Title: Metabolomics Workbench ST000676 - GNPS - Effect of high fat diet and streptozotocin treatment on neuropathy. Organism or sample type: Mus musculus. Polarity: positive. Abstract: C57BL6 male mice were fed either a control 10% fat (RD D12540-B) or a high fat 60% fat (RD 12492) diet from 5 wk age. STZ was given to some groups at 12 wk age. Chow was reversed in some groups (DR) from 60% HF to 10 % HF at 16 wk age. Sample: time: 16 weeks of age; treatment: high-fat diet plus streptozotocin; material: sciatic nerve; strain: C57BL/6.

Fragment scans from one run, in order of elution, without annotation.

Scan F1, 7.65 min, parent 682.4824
440.2108 1
441.2114 2
495.2666 1
496.2693 7
497.2704 9
551.3196 1
552.3236 6
553.3336 12
608.3958 7
609.3973 24
663.3616 1
664.4444 3
664.4704 2
665.4592 100
682.4855 15

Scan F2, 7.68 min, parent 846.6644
184.0730 10
649.6310 1
661.6100 39
667.6389 3
788.6136 100
829.6940 4

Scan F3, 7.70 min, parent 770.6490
184.0733 20
236.2402 1
250.2545 4
264.2679 17
282.2772 2
572.5711 9
574.6028 1
590.5814 39
608.5972 5
629.5293 2
629.5637 2
711.5228 1
752.6341 100

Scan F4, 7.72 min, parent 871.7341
184.0729 14
686.6161 19
788.6133 6
808.6705 3
813.6821 100

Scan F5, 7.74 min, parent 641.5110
69.0763 1
264.2661 3
265.2812 1
266.2793 2
283.2817 1
307.3011 1
357.3708 1
605.5908 8
623.5923 15
623.6218 15
623.6405 3
624.5588 4
641.5026 100

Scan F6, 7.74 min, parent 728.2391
265.2601 2
292.2901 7
305.2796 2
307.3085 1
337.2718 7
339.2880 100
390.2691 38
462.2892 6
587.5370 38
710.5464 7
726.2259 4
726.2544 3

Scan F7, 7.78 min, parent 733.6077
295.3179 4
308.2995 6
309.3041 5
339.2887 49
340.2923 100
341.2956 91
342.2982 40
392.2884 24
393.2938 41
394.2975 58
395.3017 25
463.2947 4
464.3033 8
465.3030 6
590.5612 15
591.5643 11
592.5635 62
715.5692 11

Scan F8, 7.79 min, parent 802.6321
184.0733 15
185.0757 1
264.2678 2
265.2729 2
266.2760 1
592.5905 1
602.5800 2
603.5928 3
604.5942 8
606.6056 1
620.5974 1
621.6028 4
622.6032 10
640.6230 2
782.6377 1
783.6467 1
784.6556 38
802.6392 100

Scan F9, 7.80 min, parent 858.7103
184.0749 20
339.2790 5
673.5983 6
673.6202 27
858.7080 100

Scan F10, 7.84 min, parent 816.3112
86.0975 2
124.9992 3
184.0730 100
185.0762 31
186.0776 15
797.6828 5
798.6880 2
813.0814 1
813.6885 1
814.0897 1
814.6856 1

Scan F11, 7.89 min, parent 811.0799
252.2691 5
264.2687 29
265.2712 2
282.2797 7
366.3737 1
444.3321 1
600.6078 6
612.6073 33
613.6124 2
614.6228 6
630.6170 81
631.6257 7
648.6290 13
649.6326 1
790.1430 2
792.6695 100
793.6727 15

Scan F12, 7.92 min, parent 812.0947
252.2677 3
253.2717 2
264.2678 24
265.2712 18
282.2785 4
283.2819 2
601.6073 4
612.6034 5
613.6084 27
615.6238 5
630.6158 15
631.6177 71
632.6237 3
648.6252 2
649.6296 11
791.1329 2
793.6689 100
794.6719 8

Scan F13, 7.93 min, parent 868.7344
59.0633 3
184.0729 1
264.2677 3
612.6068 3
630.6152 13
648.6270 2
792.6667 31
810.6760 9
865.9587 1
868.7280 100

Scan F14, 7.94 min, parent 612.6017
239.2351 1
247.2429 1
264.2685 16
265.2531 1
313.2746 59
339.2894 63
577.5190 100
595.5306 10

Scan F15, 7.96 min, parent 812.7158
184.0725 2
264.2687 10
265.2722 9
266.2758 3
282.2792 1
602.6133 1
612.6045 2
613.6111 4
614.6138 11
616.6308 1
630.6164 6
631.6211 12
632.6260 41
649.6343 2
650.6404 17
792.6676 2
793.6694 3
794.6763 100

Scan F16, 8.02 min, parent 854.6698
184.0728 5
656.6293 1
657.6323 1
674.6432 17
692.6509 30
795.5400 6
819.6867 3
836.6636 1
836.6903 1
837.6967 5
854.6615 100

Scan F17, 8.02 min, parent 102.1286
58.0675 2
60.0473 100
60.0835 17
61.0669 2
74.0946 2
84.0815 1
102.1279 67

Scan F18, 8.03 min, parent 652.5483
237.2199 3
252.2662 3
263.2395 3
264.2701 16
282.2825 3
353.2659 4
355.2818 21
379.2816 21
381.3034 12
407.3111 12
409.3253 2
547.4525 4
547.4774 12
575.4982 14
604.6111 7
616.5988 16
634.6190 97
652.5450 100

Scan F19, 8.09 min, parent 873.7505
184.0729 15
624.6367 1
687.6228 4
688.6313 47
814.6855 1
815.6946 100

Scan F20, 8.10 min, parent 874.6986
184.0730 9
689.6420 34
816.6464 100

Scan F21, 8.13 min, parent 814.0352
86.0976 1
124.9998 4
184.0730 100
284.2943 3
285.2975 2
615.6252 3
632.6305 10
633.6360 53
650.6428 16
651.6459 90
795.6741 13
811.0842 4

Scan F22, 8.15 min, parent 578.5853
266.2822 20
284.2907 3
301.1404 2
312.3224 8
560.5746 21
560.6277 1
561.3448 1
576.7435 2
578.5867 100

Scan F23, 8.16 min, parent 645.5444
189.1660 1
203.1789 2
252.2718 1
259.2464 1
264.2659 7
265.2703 6
269.2268 2
278.2864 2
279.2912 2
282.2755 1
283.2792 2
287.2363 7
341.3034 13
361.2755 3
627.5314 4
627.6083 1
627.6265 2
645.5376 100

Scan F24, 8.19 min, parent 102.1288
57.0737 2
58.0676 3
60.0471 100
60.0838 19
61.0706 1
74.0985 2
84.0832 3
102.1280 70

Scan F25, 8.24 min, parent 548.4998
107.0528 9
121.0648 2
149.0608 36
167.0716 22
418.0525 2
419.3485 78
419.3701 4
419.3940 1
475.4154 100
531.4720 19
531.5024 2
548.5032 97

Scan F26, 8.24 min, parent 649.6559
252.2684 13
253.2728 8
264.2682 56
265.2722 44
282.2789 8
283.2832 6
384.3853 2
385.3860 4
619.6178 33
631.6203 100
647.5602 2

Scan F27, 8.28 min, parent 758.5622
265.2512 2
322.3463 4
335.3304 6
339.2889 100
364.2602 12
367.3199 45
369.3357 38
390.2756 21
392.2917 23
395.3512 28
420.3232 72
462.2970 9
490.3280 3
492.3447 3
494.3577 2
617.5849 69
740.5938 10
756.1846 3

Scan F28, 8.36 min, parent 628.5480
71.0890 1
83.0923 1
211.2056 1
239.2360 2
342.2947 2
355.2830 52
371.0990 1
383.3210 27
411.3581 4
467.4167 4
523.4717 26
551.4802 4
551.5106 8
551.5438 1
628.5491 100

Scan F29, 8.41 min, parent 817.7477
124.9997 4
184.0731 100
185.0761 45
186.0776 17
799.6910 16
815.0864 9

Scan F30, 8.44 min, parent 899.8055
88.1133 2
184.0723 13
264.2693 2
602.5312 1
614.6265 2
616.6293 1
632.6401 9
714.6435 10
720.6557 3
794.6831 32
812.6938 19
816.7087 1
823.7151 2
839.6856 13
839.7237 1
841.7147 100
842.6423 2
882.7743 2

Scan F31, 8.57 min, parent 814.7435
184.0731 7
266.2834 2
284.2956 4
302.3058 2
368.3891 3
616.6362 3
634.6496 50
652.6597 100
796.6957 5

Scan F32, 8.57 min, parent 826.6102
252.2674 1
264.2690 16
278.2831 3
282.2794 2
616.6397 2
628.6405 14
630.6553 2
646.6510 43
664.6594 6
808.7027 100

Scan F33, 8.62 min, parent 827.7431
184.0728 1
264.2684 12
265.2713 7
282.2799 1
617.6427 2
628.6364 2
629.6423 11
631.6594 2
646.6451 7
647.6522 36
665.6618 5
808.7010 1
809.7054 100

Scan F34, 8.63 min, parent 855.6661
184.0731 10
504.3418 1
661.6096 1
683.5923 4
713.6439 4
714.6464 45
807.5852 7
837.7054 1
844.6796 63
845.6836 3
855.6757 100

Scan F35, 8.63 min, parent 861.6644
184.0717 9
340.2904 11
400.3730 9
546.4741 9
662.6118 22
663.6130 16
663.6423 7
664.6280 34
676.6334 100
681.6165 7
682.6267 9
682.6760 12
718.6820 22
802.6473 7
826.7030 31
844.6945 21
844.7362 7
851.6852 8

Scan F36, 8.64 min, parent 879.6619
184.0720 5
683.5785 5
696.5880 5
709.6210 4
737.6397 10
737.6620 6
738.6459 74
807.5818 13
820.6010 5
821.6497 4
821.6907 5
833.5944 8
866.6614 100
871.6993 5
876.8718 5

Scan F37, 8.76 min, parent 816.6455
184.0733 32
185.0758 4
675.6285 100
798.6879 2
814.0673 2

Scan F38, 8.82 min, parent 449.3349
59.0629 83
321.2017 3
321.2219 6
322.1966 3
336.1927 6
368.3423 2
449.3328 100

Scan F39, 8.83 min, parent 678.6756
59.0656 2
252.2657 3
264.2687 29
282.2785 6
292.2954 1
396.4247 2
630.6477 3
642.6623 8
660.6644 100
661.4515 1
678.6819 51

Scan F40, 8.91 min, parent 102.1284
57.0726 2
58.0675 4
60.0469 100
60.0829 28
61.0668 1
74.0976 3
84.0815 2
102.1273 93

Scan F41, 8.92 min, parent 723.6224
59.0628 14
495.2585 21
551.3046 3
551.3199 15
603.5452 1
607.3851 18
650.6293 1
663.4573 61
663.5034 9
687.6799 9
705.6954 30
705.7311 3
706.4829 14
706.5110 30
723.6134 100

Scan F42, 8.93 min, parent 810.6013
184.0728 5
262.2446 1
264.2681 7
419.3544 1
523.4759 1
605.5406 1
612.6019 5
614.6173 1
627.5353 4
630.6193 17
632.6505 2
648.6190 5
751.5063 2
751.5340 3
751.5785 1
792.5997 1
792.6681 41
810.5977 100

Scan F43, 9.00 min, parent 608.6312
184.0633 1
240.2631 1
268.2974 16
286.3097 3
330.2991 1
340.3569 7
590.6237 26
591.5610 1
591.5825 1
591.6027 1
606.7480 1
608.6296 100

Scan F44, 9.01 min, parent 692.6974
59.0622 5
265.2438 1
265.2623 1
301.1377 2
302.1431 3
305.2496 1
413.2544 3
414.2692 11
414.2924 2
577.5181 100
674.6801 2
675.4814 3
675.5009 8
692.6902 65

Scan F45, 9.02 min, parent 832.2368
184.0722 3
355.0696 3
689.6424 10
690.6451 100
691.6506 38
832.2378 9

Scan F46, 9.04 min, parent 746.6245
184.0719 41
265.2520 3
310.3046 3
339.2868 8
473.3680 2
575.5024 70
605.5485 100
631.5732 6

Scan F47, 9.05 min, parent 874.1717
86.0978 2
125.0002 5
184.0732 100
185.0762 21
609.4681 2
870.9228 5

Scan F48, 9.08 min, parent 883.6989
184.0723 9
689.6399 2
711.6266 6
835.6169 11
872.7107 100
873.7139 5
883.6942 26

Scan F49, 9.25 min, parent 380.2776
60.0813 3
102.1281 100
149.0214 13
195.1215 1
205.0827 4
279.1640 10
338.2062 2
363.2980 2
380.2796 28

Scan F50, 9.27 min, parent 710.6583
265.2520 3
267.2667 1
383.3130 2
409.3298 99
411.3450 81
437.3603 30
465.3927 1
523.4719 3
577.5151 33
605.5486 100
693.6022 3
708.3607 1

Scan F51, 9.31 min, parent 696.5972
339.2900 46
397.3672 53
661.6121 100
679.6243 8

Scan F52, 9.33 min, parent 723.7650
88.1141 3
337.2846 1
339.2889 17
340.2934 16
423.3813 16
424.3856 25
495.2600 2
551.3199 1
625.5115 1
636.6649 1
663.4572 8
687.6165 3
688.6281 100
706.6382 7
706.6743 1
723.7629 11

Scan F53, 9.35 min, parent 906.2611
221.0853 2
281.0541 3
341.0182 3
355.0687 9
415.0312 1
429.0861 11
504.3417 1
604.5369 1
614.5383 1
651.1436 1
847.6281 1
847.6954 4
870.7303 2
870.7648 2
872.6703 1
889.2399 1
894.6930 3
906.2522 100

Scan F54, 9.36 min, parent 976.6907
264.2664 1
531.5240 1
532.5403 1
689.6483 1
711.6273 3
835.6116 6
875.7236 1
894.6910 61
976.6935 100

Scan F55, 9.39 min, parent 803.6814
59.0624 3
184.0719 3
339.2827 1
340.2913 1
366.3734 1
413.2666 15
503.3937 1
506.4311 1
578.5173 2
641.6078 1
662.6136 11
688.6312 5
743.5995 2
785.6828 1
786.6531 1
801.0612 2
803.6782 100

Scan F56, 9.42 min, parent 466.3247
294.3172 50
302.1273 1
302.1555 2
312.3247 22
378.3738 8
392.3077 3
392.3965 4
448.3246 21
449.4044 1
449.4346 8
449.4657 2
466.3283 100

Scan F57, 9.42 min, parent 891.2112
184.0714 30
573.4904 19
575.5031 43
577.5181 48
591.4960 100
593.4999 13
601.5226 57
603.5167 15
603.5402 30
617.5103 94
835.6224 14
855.7346 14
872.7045 78
873.7192 63
886.7108 28
886.7479 31
887.5965 15
887.7252 70

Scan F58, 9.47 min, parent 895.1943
146.9817 9
467.2512 4
576.5082 5
577.5165 13
578.5215 4
579.5247 4
603.5319 7
605.5429 4
689.6423 24
690.6519 4
711.6251 80
712.6275 15
835.6189 100
836.6199 25
859.7703 18
877.7847 8
891.8262 5
895.1912 32

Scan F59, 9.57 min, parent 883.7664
184.0707 18
584.4437 4
599.4985 11
601.5225 7
603.5143 3
605.5521 5
700.6102 4
711.6309 6
824.6327 4
835.6125 12
865.7527 5
865.7892 4
866.6725 5
866.7006 8
872.7000 100
873.7326 4
880.6985 4

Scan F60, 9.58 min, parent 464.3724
74.0994 54
85.0658 2
207.0391 3
302.1419 3
321.2090 3
343.0128 13
382.4083 2
429.0911 12
431.0817 2
431.1066 4
447.1207 33
447.1512 2
464.3687 100

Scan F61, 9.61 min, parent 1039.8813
265.2553 2
339.2868 2
409.2943 2
427.3037 18
428.3080 13
429.3191 2
578.5252 2
594.5812 3
595.5861 3
596.5315 2
612.5863 7
613.5920 10
638.6081 2
639.6110 2
641.6279 2
1021.8799 4
1022.8710 1
1039.8674 100

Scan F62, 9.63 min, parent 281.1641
65.0384 1
94.0367 1
95.0417 2
121.0278 2
122.0314 3
123.0342 3
149.0225 58
150.0262 84
151.0282 100
205.0848 5
206.0910 8
207.0915 16
281.1629 24

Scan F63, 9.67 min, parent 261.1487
98.9753 61
140.0010 13
140.9771 9
142.0306 4
159.0311 16
159.9981 7
160.0319 31
201.0664 100
220.0500 22
244.1225 26

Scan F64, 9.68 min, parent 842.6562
184.0726 9
261.2203 5
337.2739 3
543.4351 11
545.4536 100
547.4702 53
569.4517 3
571.4697 68
573.4868 22
574.4874 4
575.4980 11
577.5050 4
597.4825 19
599.5005 56
601.5156 30
807.6857 8
825.6929 61
840.0283 4

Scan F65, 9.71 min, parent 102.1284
53.0052 1
57.0719 2
58.0675 6
60.0471 86
60.0833 28
61.0667 1
72.0848 2
74.0983 4
84.0802 2
102.1278 100

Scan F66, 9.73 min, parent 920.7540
467.3724 3
491.3735 2
575.4990 7
577.5116 1
601.5173 11
603.5341 25
604.5326 1
605.5439 8
619.5322 2
620.5305 1
621.5381 3
735.6401 2
764.6419 3
775.6642 2
861.6399 2
885.7914 15
903.7996 6
920.7573 100

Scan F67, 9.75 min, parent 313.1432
55.0600 2
91.0552 60
109.1000 1
121.0270 2
149.0230 100
205.0878 22
239.0688 5
245.2219 2
253.2061 2
296.2062 14
313.1452 44

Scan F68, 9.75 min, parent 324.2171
84.0811 2
86.0925 2
101.0565 2
123.0805 2
149.0227 44
173.0779 2
181.0622 3
205.0852 19
278.2533 3
279.1555 30
279.1709 16
289.1755 2
289.1827 6
307.1843 2
307.2573 1
307.2796 1
324.2161 100

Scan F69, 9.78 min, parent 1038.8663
264.2680 3
313.2697 1
427.2999 1
574.5490 1
577.5173 2
590.5869 1
592.5691 1
602.5825 11
604.5997 2
620.5930 17
630.6147 1
638.6083 2
648.6315 1
876.8312 1
1020.8732 100
1038.8779 65

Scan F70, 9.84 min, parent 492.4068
60.0819 2
102.1279 100
391.2846 8
404.3706 2
404.3911 9
410.4465 2
418.4039 1
457.3138 1
475.3057 2
475.4546 4
475.4750 2

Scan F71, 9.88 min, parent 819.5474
263.2373 3
519.4405 23
520.4445 34
521.4558 37
522.4596 53
545.4557 5
546.4597 9
547.4717 73
548.4744 100
573.4879 27
574.4908 55
575.5029 11
576.5062 24
601.5187 12
602.5225 29
784.6858 3
802.6981 22
817.1024 4

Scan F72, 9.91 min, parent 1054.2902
147.0682 1
221.0824 3
281.0529 5
295.1100 1
355.0695 9
355.0938 1
429.0903 5
501.5088 1
503.1088 5
577.1219 1
604.5816 1
630.6155 2
1030.8990 5
1035.8953 11
1035.9731 1
1037.2322 1
1037.2920 1
1054.2932 100

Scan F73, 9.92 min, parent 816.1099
86.0976 2
124.9996 3
184.0727 100
185.0764 4
635.6636 2
797.6712 2
798.7678 2

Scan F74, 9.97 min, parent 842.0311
125.0010 5
184.0725 100
422.4446 5
423.4518 8
543.4276 3
571.4470 3
571.4993 5
573.4867 8
809.7614 4
823.6810 13
823.7530 6
824.6697 8
825.7056 6
